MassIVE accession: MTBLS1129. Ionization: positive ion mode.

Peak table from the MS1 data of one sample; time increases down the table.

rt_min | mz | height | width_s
0.03 | 198.185 | 2.4e4 | 18
0.07 | 145.005 | 3.3e3 | 3
0.07 | 255.010 | 3.4e3 | 2
0.09 | 218.154 | 1.5e4 | 5
0.12 | 145.002 | 3.9e3 | 6
0.13 | 272.936 | 5.5e3 | 15
0.15 | 232.930 | 5.6e3 | 12
0.15 | 220.169 | 4.3e3 | 7
0.15 | 218.151 | 1.5e4 | 10
0.16 | 273.955 | 1.3e4 | 9
0.18 | 307.907 | 3.1e3 | 11
0.18 | 255.013 | 3.2e3 | 7
0.19 | 271.920 | 3.5e3 | 3
0.19 | 231.907 | 4.6e3 | 4
0.19 | 129.980 | 3.5e3 | 7
0.23 | 202.015 | 3.9e3 | 11
0.24 | 167.548 | 3.7e3 | 6
0.24 | 231.907 | 4.3e3 | 3
0.25 | 137.969 | 3.2e3 | 5
0.26 | 139.988 | 2.0e4 | 2
0.26 | 98.961 | 5.8e3 | 2
0.26 | 271.916 | 3.8e3 | 6
0.27 | 259.143 | 1.9e4 | 2
0.27 | 301.115 | 8.3e3 | 1
0.27 | 322.140 | 7.5e3 | 2
0.27 | 299.115 | 5.5e3 | 2
0.27 | 230.889 | 3.3e3 | 14
0.27 | 267.146 | 1.2e4 | 2
0.28 | 185.024 | 5.2e3 | 2
0.29 | 146.164 | 2.1e4 | 3
0.29 | 263.659 | 3.2e3 | 2
0.30 | 215.224 | 6.2e3 | 2
0.30 | 293.121 | 4.9e3 | 3
0.30 | 275.987 | 3.7e3 | 3
0.30 | 257.979 | 2.4e4 | 2
0.30 | 255.942 | 1.5e4 | 2
0.30 | 171.101 | 1.2e4 | 2
0.30 | 262.010 | 1.2e4 | 2
0.30 | 126.998 | 7.8e3 | 1
0.30 | 168.566 | 7.3e3 | 2
0.30 | 168.026 | 6.5e3 | 2
0.30 | 186.036 | 4.5e3 | 1
0.30 | 206.619 | 4.3e3 | 2
0.30 | 177.573 | 3.5e3 | 2
0.31 | 82.014 | 2.4e4 | 2
0.31 | 239.969 | 2.2e4 | 2
0.31 | 169.045 | 1.9e4 | 1
0.31 | 198.941 | 1.9e4 | 2
0.31 | 146.029 | 1.4e4 | 2
0.31 | 178.121 | 1.2e4 | 2
0.31 | 244.165 | 8.7e3 | 1
0.31 | 323.093 | 8.6e3 | 2
0.31 | 186.635 | 6.7e3 | 2
0.31 | 372.263 | 6.6e3 | 2
0.31 | 300.077 | 6.5e3 | 2
0.31 | 341.104 | 5.9e3 | 2
0.31 | 159.560 | 5.0e3 | 2
0.31 | 73.531 | 4.8e3 | 2
0.31 | 210.596 | 4.4e3 | 2
0.31 | 239.035 | 4.1e3 | 1
0.31 | 83.014 | 3.6e3 | 2
0.31 | 182.093 | 3.3e3 | 2
0.31 | 204.134 | 2.0e4 | 1
0.31 | 398.216 | 4.1e3 | 2
0.31 | 317.054 | 3.4e3 | 2
0.32 | 84.080 | 1.6e4 | 1
0.32 | 432.202 | 6.0e3 | 1
0.32 | 185.115 | 5.0e3 | 1
0.32 | 404.997 | 2.2e4 | 1
0.32 | 427.154 | 1.6e4 | 1
0.32 | 424.898 | 1.5e4 | 1
0.32 | 169.095 | 1.4e4 | 1
0.32 | 373.046 | 1.4e4 | 1
0.32 | 443.128 | 1.4e4 | 1
0.32 | 525.000 | 1.3e4 | 1
0.32 | 218.151 | 1.2e4 | 2
0.32 | 540.972 | 1.1e4 | 1
0.32 | 321.035 | 9.7e3 | 1
0.32 | 420.972 | 8.8e3 | 1
0.32 | 236.907 | 6.6e3 | 1
0.32 | 356.908 | 6.0e3 | 2
0.32 | 306.895 | 5.7e3 | 1
0.32 | 556.951 | 5.0e3 | 1
0.32 | 560.876 | 4.9e3 | 2
0.32 | 372.884 | 4.7e3 | 1
0.33 | 320.872 | 2.3e4 | 2
0.33 | 200.042 | 2.0e4 | 2
0.33 | 479.006 | 1.8e4 | 1
0.33 | 494.981 | 1.7e4 | 2
0.33 | 440.873 | 1.6e4 | 1
0.33 | 531.020 | 1.5e4 | 1
0.33 | 630.956 | 1.1e4 | 1
0.33 | 614.983 | 1.0e4 | 1
0.33 | 456.846 | 9.2e3 | 2
0.33 | 336.845 | 8.6e3 | 1
0.33 | 644.840 | 7.5e3 | 1
0.33 | 508.862 | 7.3e3 | 1
0.33 | 411.016 | 7.1e3 | 1
0.33 | 209.050 | 6.7e3 | 1
0.33 | 592.824 | 6.2e3 | 1
0.33 | 524.839 | 6.2e3 | 2
0.33 | 576.852 | 6.1e3 | 1
0.33 | 361.002 | 6.0e3 | 2
0.33 | 90.976 | 5.8e3 | 1
0.33 | 291.014 | 5.2e3 | 1
0.33 | 628.862 | 5.2e3 | 1
0.33 | 647.096 | 4.7e3 | 1
0.33 | 540.812 | 3.2e3 | 1
0.33 | 326.889 | 2.2e4 | 1
0.33 | 802.809 | 2.1e4 | 1
0.33 | 260.899 | 1.9e4 | 1
0.33 | 362.930 | 1.9e4 | 2
0.33 | 630.792 | 1.9e4 | 1
0.33 | 480.840 | 1.9e4 | 1
0.33 | 718.846 | 1.8e4 | 1
0.33 | 886.770 | 1.8e4 | 1
0.33 | 106.951 | 1.8e4 | 1
0.33 | 562.802 | 1.8e4 | 1
0.33 | 834.754 | 1.7e4 | 1
0.33 | 342.862 | 1.6e4 | 1
0.33 | 464.866 | 1.6e4 | 1
0.33 | 578.942 | 1.6e4 | 2
0.33 | 902.741 | 1.3e4 | 1
0.33 | 310.915 | 1.1e4 | 1
0.33 | 396.876 | 1.1e4 | 1
0.33 | 124.922 | 1.1e4 | 1
0.33 | 412.850 | 1.0e4 | 1
0.33 | 374.977 | 9.3e3 | 1
0.33 | 616.815 | 7.7e3 | 1
0.33 | 351.990 | 7.2e3 | 1
0.33 | 532.853 | 6.5e3 | 1
0.33 | 684.801 | 6.3e3 | 1
0.33 | 752.796 | 6.1e3 | 1
0.33 | 590.975 | 5.5e3 | 1
0.33 | 574.999 | 4.9e3 | 1
0.34 | 387.009 | 1.1e4 | 1
0.34 | 197.101 | 7.5e3 | 2
0.34 | 179.092 | 5.1e3 | 2
0.34 | 207.973 | 1.9e4 | 1
0.34 | 228.038 | 1.1e4 | 1
0.34 | 213.076 | 7.4e3 | 2
0.34 | 212.852 | 5.9e3 | 1
0.35 | 180.904 | 1.9e4 | 2
0.35 | 196.878 | 1.7e4 | 2
0.35 | 164.930 | 1.4e4 | 2
0.35 | 110.071 | 1.8e4 | 1
0.35 | 169.985 | 1.3e4 | 1
0.35 | 169.058 | 8.3e3 | 1
0.35 | 194.139 | 8.0e3 | 2
0.35 | 151.048 | 6.7e3 | 2
0.35 | 185.960 | 6.7e3 | 2
0.35 | 238.046 | 6.5e3 | 2
0.35 | 353.055 | 6.1e3 | 1
0.35 | 321.929 | 6.0e3 | 2
0.35 | 332.988 | 5.3e3 | 2
0.35 | 189.135 | 5.2e3 | 1
0.35 | 369.060 | 5.1e3 | 1
0.35 | 348.964 | 5.0e3 | 2
0.35 | 162.955 | 4.9e3 | 1
0.35 | 341.992 | 4.5e3 | 2
0.35 | 363.970 | 4.3e3 | 1
0.35 | 333.181 | 4.2e3 | 1
0.35 | 468.924 | 4.1e3 | 1
0.35 | 349.941 | 3.9e3 | 2
0.36 | 305.004 | 1.1e4 | 2
0.36 | 320.977 | 9.4e3 | 2
0.36 | 192.025 | 9.0e3 | 2
0.36 | 326.016 | 8.7e3 | 1
0.36 | 124.999 | 5.8e3 | 1
0.36 | 304.163 | 4.6e3 | 2
0.36 | 327.954 | 3.7e3 | 2
0.36 | 333.967 | 3.5e3 | 2
0.36 | 254.017 | 3.1e3 | 2
0.36 | 163.115 | 1.8e4 | 2
0.36 | 159.078 | 1.2e4 | 2
0.36 | 84.044 | 9.4e3 | 2
0.36 | 298.996 | 8.4e3 | 3
0.36 | 316.995 | 7.6e3 | 2
0.36 | 291.132 | 7.2e3 | 2
0.36 | 126.022 | 6.6e3 | 1
0.36 | 501.046 | 5.3e3 | 2
0.36 | 253.007 | 5.0e3 | 1
0.36 | 398.843 | 4.5e3 | 2
0.36 | 489.120 | 4.3e3 | 2
0.36 | 102.054 | 4.0e3 | 1
0.36 | 142.948 | 3.8e3 | 2
0.36 | 290.966 | 3.4e3 | 2
0.36 | 440.941 | 3.3e3 | 3
0.37 | 485.067 | 8.6e3 | 2
0.37 | 324.049 | 5.2e3 | 2
0.37 | 97.028 | 3.3e3 | 2
0.37 | 113.000 | 1.4e4 | 2
0.37 | 114.065 | 9.9e3 | 2
0.37 | 190.108 | 3.9e3 | 2
0.37 | 479.057 | 3.6e3 | 4
0.37 | 647.119 | 3.2e3 | 2
0.37 | 80.974 | 3.2e3 | 3
0.38 | 449.080 | 2.4e4 | 2
0.38 | 332.096 | 1.7e4 | 2
0.38 | 465.054 | 1.4e4 | 2
0.38 | 274.093 | 1.1e4 | 3
0.38 | 287.246 | 8.9e3 | 1
0.38 | 292.108 | 5.7e3 | 2
0.38 | 298.055 | 4.8e3 | 2
0.38 | 264.121 | 4.6e3 | 2
0.38 | 471.063 | 4.6e3 | 2
0.38 | 487.035 | 4.4e3 | 2
0.38 | 414.976 | 3.4e3 | 5
0.38 | 370.056 | 3.3e3 | 2
0.38 | 689.218 | 2.1e4 | 2
0.38 | 244.082 | 9.6e3 | 2
0.38 | 705.193 | 8.8e3 | 2
0.38 | 102.091 | 8.7e3 | 1
0.38 | 329.196 | 5.5e3 | 2
0.38 | 228.981 | 5.5e3 | 3
0.38 | 369.252 | 5.5e3 | 2
0.38 | 138.054 | 3.2e3 | 2
0.39 | 345.215 | 1.5e4 | 2
0.39 | 867.249 | 9.6e3 | 2
0.39 | 360.226 | 8.2e3 | 2
0.39 | 542.372 | 7.8e3 | 1
0.39 | 539.250 | 5.6e3 | 1
0.39 | 363.190 | 4.2e3 | 1
0.39 | 603.305 | 3.9e3 | 2
0.39 | 386.239 | 3.1e3 | 2
0.40 | 112.050 | 2.1e4 | 2
0.40 | 346.044 | 2.0e4 | 2
0.40 | 348.072 | 1.8e4 | 2
0.40 | 324.060 | 1.4e4 | 2
0.40 | 136.061 | 1.3e4 | 2
0.40 | 188.128 | 1.1e4 | 2
0.40 | 461.277 | 9.3e3 | 1
0.40 | 362.017 | 9.2e3 | 1
0.40 | 361.186 | 7.2e3 | 2
0.40 | 314.086 | 6.6e3 | 2
0.40 | 228.081 | 5.8e3 | 1
0.40 | 484.121 | 5.7e3 | 1
0.40 | 111.055 | 5.4e3 | 2
0.40 | 153.102 | 4.8e3 | 2
0.40 | 176.124 | 4.6e3 | 5
0.40 | 384.000 | 4.0e3 | 1
0.40 | 88.020 | 3.9e3 | 2
0.40 | 186.112 | 3.9e3 | 2
0.40 | 187.111 | 3.8e3 | 2
0.40 | 515.153 | 3.8e3 | 2
0.40 | 499.123 | 3.6e3 | 1
0.40 | 555.219 | 3.4e3 | 2
0.40 | 192.160 | 1.2e4 | 2
0.40 | 277.103 | 7.9e3 | 2
0.40 | 139.087 | 6.7e3 | 2
0.40 | 263.018 | 4.6e3 | 3
0.40 | 405.210 | 3.5e3 | 3
0.41 | 279.096 | 6.6e3 | 5
0.41 | 207.986 | 3.7e3 | 10
0.41 | 262.140 | 3.3e3 | 3
0.41 | 254.011 | 3.2e3 | 3
0.42 | 296.069 | 1.3e4 | 3
0.42 | 316.996 | 8.9e3 | 6
0.42 | 172.957 | 4.9e3 | 4
0.42 | 161.981 | 7.0e3 | 8
0.42 | 131.929 | 3.6e3 | 10
0.43 | 193.931 | 7.8e3 | 8
0.43 | 136.932 | 2.1e4 | 9
0.43 | 130.527 | 5.2e3 | 10
0.43 | 185.115 | 3.9e3 | 7
0.44 | 236.073 | 1.8e4 | 7
0.44 | 218.154 | 7.3e3 | 2
0.44 | 249.046 | 3.7e3 | 4
0.44 | 265.023 | 1.6e4 | 13
0.44 | 179.991 | 4.4e3 | 9
0.45 | 298.048 | 3.4e3 | 3
0.45 | 223.965 | 4.1e3 | 8
0.45 | 275.933 | 3.1e3 | 3
0.46 | 270.955 | 5.6e3 | 4
0.46 | 169.037 | 5.4e3 | 5
0.46 | 139.531 | 4.6e3 | 8
0.47 | 195.969 | 1.6e4 | 9
0.47 | 270.952 | 5.4e3 | 4
0.47 | 249.049 | 3.3e3 | 4
0.47 | 218.983 | 1.2e4 | 7
0.47 | 232.013 | 3.4e3 | 3
0.48 | 247.041 | 4.9e3 | 2
0.48 | 172.976 | 4.6e3 | 2
0.49 | 151.036 | 3.8e3 | 9
0.49 | 236.999 | 3.2e3 | 6
0.49 | 308.094 | 8.2e3 | 4
0.50 | 112.978 | 3.7e3 | 7
0.51 | 123.040 | 4.1e3 | 7
0.51 | 118.122 | 3.7e3 | 2
0.51 | 255.945 | 3.3e3 | 6
0.52 | 159.968 | 5.0e3 | 5
0.52 | 139.018 | 3.4e3 | 5
0.52 | 88.953 | 2.4e4 | 1
0.52 | 141.001 | 1.6e4 | 2
0.52 | 77.039 | 1.6e4 | 1
0.52 | 273.956 | 1.2e4 | 1
0.52 | 194.154 | 1.2e4 | 2
0.52 | 88.022 | 9.6e3 | 2
0.52 | 229.145 | 3.4e3 | 1
0.52 | 216.951 | 3.3e3 | 1
0.53 | 125.070 | 2.3e4 | 2
0.53 | 136.061 | 1.1e4 | 2
0.53 | 202.039 | 8.6e3 | 2
0.53 | 277.103 | 6.1e3 | 3
0.53 | 152.056 | 6.0e3 | 2
0.53 | 160.133 | 5.6e3 | 3
0.53 | 280.092 | 7.5e3 | 2
0.53 | 365.105 | 6.4e3 | 3
0.54 | 515.145 | 1.9e4 | 2
0.54 | 434.118 | 1.3e4 | 2
0.54 | 266.073 | 1.2e4 | 1
0.54 | 186.113 | 7.4e3 | 2
0.54 | 196.985 | 6.7e3 | 2
0.54 | 851.262 | 6.1e3 | 1
0.54 | 259.134 | 2.0e4 | 1
0.54 | 515.140 | 1.8e4 | 3
0.54 | 346.039 | 1.2e4 | 4
0.54 | 517.260 | 9.5e3 | 2
0.54 | 362.008 | 6.5e3 | 3
0.54 | 247.044 | 5.8e3 | 2
0.54 | 484.116 | 5.6e3 | 2
0.54 | 258.110 | 4.2e3 | 4
0.54 | 459.980 | 3.2e3 | 2
0.54 | 296.065 | 3.1e3 | 2
0.55 | 324.058 | 1.9e4 | 2
0.55 | 236.070 | 1.7e4 | 2
0.55 | 192.159 | 9.9e3 | 2
0.55 | 361.180 | 8.2e3 | 2
0.55 | 596.171 | 8.1e3 | 2
0.55 | 161.011 | 3.2e3 | 2
0.55 | 170.012 | 2.3e4 | 3
0.55 | 152.002 | 2.3e4 | 3
0.55 | 201.007 | 2.2e4 | 2
0.55 | 226.961 | 2.2e4 | 4
0.55 | 188.023 | 2.2e4 | 3
0.55 | 110.975 | 1.6e4 | 3
0.55 | 136.024 | 1.3e4 | 2
0.55 | 309.049 | 1.3e4 | 2
0.55 | 119.018 | 1.1e4 | 2
0.55 | 154.034 | 5.5e3 | 3
0.55 | 173.011 | 5.4e3 | 2
0.55 | 206.032 | 4.1e3 | 3
0.55 | 459.010 | 3.5e3 | 2
0.55 | 211.035 | 3.3e3 | 2
0.55 | 353.010 | 3.3e3 | 2
0.55 | 180.543 | 3.1e3 | 3
0.56 | 297.014 | 1.3e4 | 2
0.56 | 252.988 | 8.9e3 | 3
0.56 | 393.002 | 5.3e3 | 3
0.56 | 315.023 | 5.2e3 | 2
0.56 | 167.509 | 4.7e3 | 3
0.56 | 183.006 | 4.5e3 | 2
0.56 | 424.992 | 4.4e3 | 2
0.56 | 244.971 | 4.2e3 | 3
0.56 | 174.002 | 4.1e3 | 3
0.56 | 249.046 | 3.9e3 | 3
0.56 | 343.019 | 3.4e3 | 2
0.56 | 387.045 | 3.3e3 | 2
0.56 | 146.996 | 3.3e3 | 3
0.56 | 270.996 | 3.1e3 | 2
0.56 | 346.996 | 1.6e4 | 3
0.56 | 290.135 | 3.2e3 | 2
0.56 | 354.940 | 3.2e3 | 3
0.57 | 302.970 | 8.1e3 | 3
0.57 | 158.505 | 5.3e3 | 3
0.57 | 96.044 | 5.7e3 | 2
0.57 | 285.981 | 3.3e3 | 2
0.59 | 324.049 | 5.2e3 | 2
0.59 | 461.272 | 3.2e3 | 3
0.59 | 272.967 | 9.9e3 | 3
0.59 | 179.048 | 5.6e3 | 3
0.59 | 330.072 | 3.8e3 | 3
0.59 | 231.138 | 3.5e3 | 2
0.60 | 295.065 | 7.0e3 | 3
0.60 | 258.946 | 5.3e3 | 5
0.60 | 357.036 | 4.6e3 | 2
0.60 | 120.019 | 3.5e3 | 3
0.60 | 173.523 | 3.2e3 | 3
0.60 | 137.320 | 2.2e4 | 2
0.60 | 237.989 | 1.1e4 | 3
0.60 | 205.021 | 1.1e4 | 3
0.60 | 193.001 | 1.1e4 | 5
0.60 | 117.519 | 5.3e3 | 3
0.60 | 408.999 | 4.6e3 | 2
0.60 | 108.513 | 4.1e3 | 3
0.60 | 374.025 | 4.0e3 | 3
0.63 | 128.951 | 1.8e4 | 177
0.63 | 347.024 | 6.7e3 | 5
0.63 | 213.015 | 4.0e3 | 4
0.63 | 422.026 | 3.4e3 | 11
0.64 | 404.015 | 7.7e3 | 9
0.64 | 229.152 | 6.5e3 | 4
0.64 | 112.978 | 4.5e3 | 11
0.64 | 165.047 | 4.1e3 | 4
0.64 | 229.155 | 6.4e3 | 3
0.64 | 185.022 | 3.2e3 | 7
0.67 | 282.119 | 1.4e4 | 3
0.67 | 150.076 | 5.0e3 | 3
0.67 | 202.517 | 4.6e3 | 4
0.67 | 405.208 | 4.3e3 | 3
